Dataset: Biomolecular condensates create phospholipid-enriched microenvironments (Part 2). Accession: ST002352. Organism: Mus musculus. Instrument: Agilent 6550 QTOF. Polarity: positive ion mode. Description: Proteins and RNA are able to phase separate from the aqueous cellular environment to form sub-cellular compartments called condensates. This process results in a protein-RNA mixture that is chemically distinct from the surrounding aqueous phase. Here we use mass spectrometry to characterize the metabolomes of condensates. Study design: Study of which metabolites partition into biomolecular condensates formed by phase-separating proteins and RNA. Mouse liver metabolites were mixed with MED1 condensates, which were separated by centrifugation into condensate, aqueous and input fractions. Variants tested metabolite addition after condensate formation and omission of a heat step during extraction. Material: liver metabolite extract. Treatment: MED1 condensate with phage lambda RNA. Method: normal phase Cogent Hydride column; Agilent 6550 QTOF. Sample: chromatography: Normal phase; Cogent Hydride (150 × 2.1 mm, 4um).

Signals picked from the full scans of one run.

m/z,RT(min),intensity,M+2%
101.1,0.30,1.3e3,-
321.3,0.30,1.3e3,-
430.4,0.30,1.2e3,-
192.1,0.30,1.1e3,-
175.1,0.30,1.0e3,-
289.2,0.30,8.4e2,-
306.2,0.30,7.6e2,-
333.2,0.30,7.1e2,-
664.5,0.30,6.9e2,-
596.6,0.30,6.7e2,-
539.5,0.30,6.3e2,-
173.1,0.32,1.5e3,-
151.1,0.32,1.3e3,-
566.5,0.32,1.1e3,-
363.3,0.32,8.8e2,-
427.4,0.32,7.3e2,-
256.2,0.33,1.5e3,-
382.4,0.33,1.3e3,-
360.3,0.33,1.2e3,-
85.1,0.33,1.2e3,-
403.3,0.33,9.6e2,-
451.4,0.33,7.0e2,-
401.3,0.33,6.6e2,-
143.1,0.35,2.8e3,-
125.1,0.35,2.3e3,-
200.2,0.35,1.2e3,-
107.1,0.35,8.7e2,-
417.3,0.35,7.9e2,-
155.1,0.37,3.5e3,-
251.2,0.37,1.9e3,-
409.4,0.37,1.6e3,-
340.3,0.37,1.5e3,-
349.3,0.37,9.0e2,-
410.4,0.37,8.9e2,-
220.2,0.37,8.0e2,-
142.1,0.38,1.3e3,-
538.5,0.38,1.1e3,-
413.4,0.38,9.9e2,-
303.2,0.38,9.8e2,-
366.4,0.38,8.3e2,-
364.3,0.38,7.7e2,-
442.4,0.38,7.7e2,-
376.3,0.38,7.4e2,-
407.4,0.38,7.0e2,-
181.1,0.40,2.7e3,-
271.2,0.40,1.9e3,-
304.2,0.40,1.5e3,-
150.1,0.40,1.4e3,-
326.3,0.40,1.4e3,-
359.3,0.40,1.0e3,-
177.1,0.40,9.2e2,-
317.2,0.40,9.2e2,-
252.2,0.40,9.1e2,-
277.2,0.40,8.7e2,-
479.4,0.40,8.2e2,-
264.2,0.42,1.6e3,-
192.1,0.42,1.2e3,-
349.2,0.42,7.6e2,-
456.4,0.43,1.8e3,-
91.1,0.43,1.3e3,-
554.5,0.43,1.1e3,-
170.1,0.43,8.2e2,-
158.2,0.45,5.6e3,-
95.1,0.45,4.2e3,-
216.2,0.45,2.8e3,-
307.3,0.45,1.5e3,-
257.2,0.45,1.5e3,-
172.1,0.45,9.6e2,-
511.4,0.45,9.2e2,-
263.2,0.45,8.7e2,-
512.5,0.45,8.3e2,-
509.5,0.45,8.3e2,-
262.2,0.45,8.2e2,-
276.2,0.45,7.2e2,-
250.2,0.45,6.6e2,-
240.2,0.45,6.5e2,-
435.4,0.47,9.3e2,-
403.3,0.47,8.4e2,-
402.4,0.47,7.3e2,-
511.5,0.47,6.9e2,-
437.4,0.48,1.5e3,-
358.3,0.48,1.2e3,-
396.4,0.48,9.1e2,-
280.2,0.48,7.9e2,-
510.5,0.48,7.7e2,-
321.3,0.48,6.2e2,-
123.1,0.50,1.1e4,-
155.1,0.50,4.5e3,-
133.1,0.50,1.8e3,-
523.5,0.50,1.1e3,-
149.1,0.50,1.0e3,-
388.3,0.50,9.2e2,-
537.5,0.50,8.1e2,-
431.3,0.50,7.8e2,-
456.4,0.50,7.7e2,-
528.4,0.50,7.0e2,-
525.5,0.53,7.2e2,-
285.2,0.60,3.5e4,-
118.1,0.60,3.3e4,-
127.1,0.60,3.2e4,-
675.1,0.60,2.9e4,-
342.3,0.60,2.7e4,-
419.3,0.60,2.3e4,-
344.2,0.60,2.3e4,-
360.2,0.60,2.1e4,-
249.1,0.60,2.1e4,-
413.3,0.60,1.4e4,-
427.3,0.60,1.4e4,-
136.1,0.61,3.4e4,-
132.1,0.61,3.3e4,-
633.1,0.61,3.3e4,-
414.4,0.61,2.7e4,-
377.1,0.61,2.6e4,-
388.3,0.61,2.6e4,-
384.0,0.61,2.5e4,-
302.0,0.61,2.4e4,-
316.2,0.61,2.4e4,-
385.3,0.61,2.4e4,-
177.1,0.61,2.2e4,-
428.4,0.61,2.2e4,-
147.1,0.61,2.1e4,-
465.1,0.61,2.1e4,-
217.1,0.61,2.0e4,-
700.0,0.61,1.9e4,-
159.1,0.61,1.8e4,-
281.2,0.61,1.7e4,-
251.2,0.61,1.7e4,-
191.1,0.61,1.7e4,-
406.0,0.61,1.7e4,-
444.3,0.61,1.7e4,-
426.4,0.61,1.6e4,-
217.1,0.61,1.5e4,-
623.2,0.61,1.5e4,-
385.1,0.61,1.4e4,-
399.3,0.61,1.4e4,-
265.1,0.61,1.4e4,-
304.2,0.61,1.4e4,-
356.4,0.61,1.2e4,-
288.1,0.61,1.2e4,-
205.1,0.61,1.1e4,-
224.1,0.61,1.1e4,-
373.3,0.61,1.1e4,-
339.0,0.61,1.0e4,-
349.1,0.61,9.9e3,-
483.4,0.61,9.9e3,-
325.0,0.61,9.5e3,-
231.1,0.61,9.3e3,-
387.3,0.61,8.1e3,-
300.2,0.63,3.1e4,-
273.2,0.63,2.9e4,-
269.2,0.63,1.4e4,-
983.1,0.63,1.3e4,-
551.1,0.63,9.7e3,-
157.1,0.63,8.0e3,-
221.1,0.63,7.9e3,-
414.3,0.63,7.8e3,-
181.1,0.65,3.2e4,-
329.1,0.65,2.3e4,-
273.1,0.65,2.2e4,-
151.1,0.65,1.3e4,-
323.1,0.65,9.6e3,-
114.1,0.65,8.6e3,-
481.5,0.65,8.6e3,-
332.2,0.66,3.1e4,-
202.1,0.66,2.4e4,-
325.2,0.66,1.9e4,-
427.4,0.66,1.6e4,-
567.0,0.66,1.5e4,-
139.1,0.66,1.5e4,-
295.2,0.66,1.3e4,-
102.1,0.66,1.2e4,-
331.3,0.66,1.0e4,-
249.2,0.66,8.7e3,-
86.1,0.68,2.5e4,-
187.1,0.68,1.5e4,-
168.1,0.68,1.4e4,-
142.1,0.68,1.3e4,-
244.1,0.68,1.2e4,-
360.3,0.70,3.3e4,-
388.3,0.70,3.1e4,-
279.2,0.70,2.0e4,-
286.2,0.70,1.6e4,-
467.4,0.70,1.4e4,-
400.1,0.70,1.2e4,-
580.1,0.70,1.1e4,-
259.1,0.70,1.0e4,-
583.2,0.70,9.9e3,-
157.1,0.70,9.8e3,-
393.1,0.70,7.8e3,-
145.1,0.71,2.9e4,-
418.1,0.71,2.6e4,-
173.1,0.71,2.0e4,-
243.1,0.71,1.7e4,-
441.4,0.71,1.1e4,-
254.1,0.71,8.5e3,-
229.2,0.73,2.6e4,-
371.1,0.73,2.2e4,-
200.1,0.73,2.1e4,-
137.1,0.73,1.9e4,-
281.2,0.73,1.9e4,-
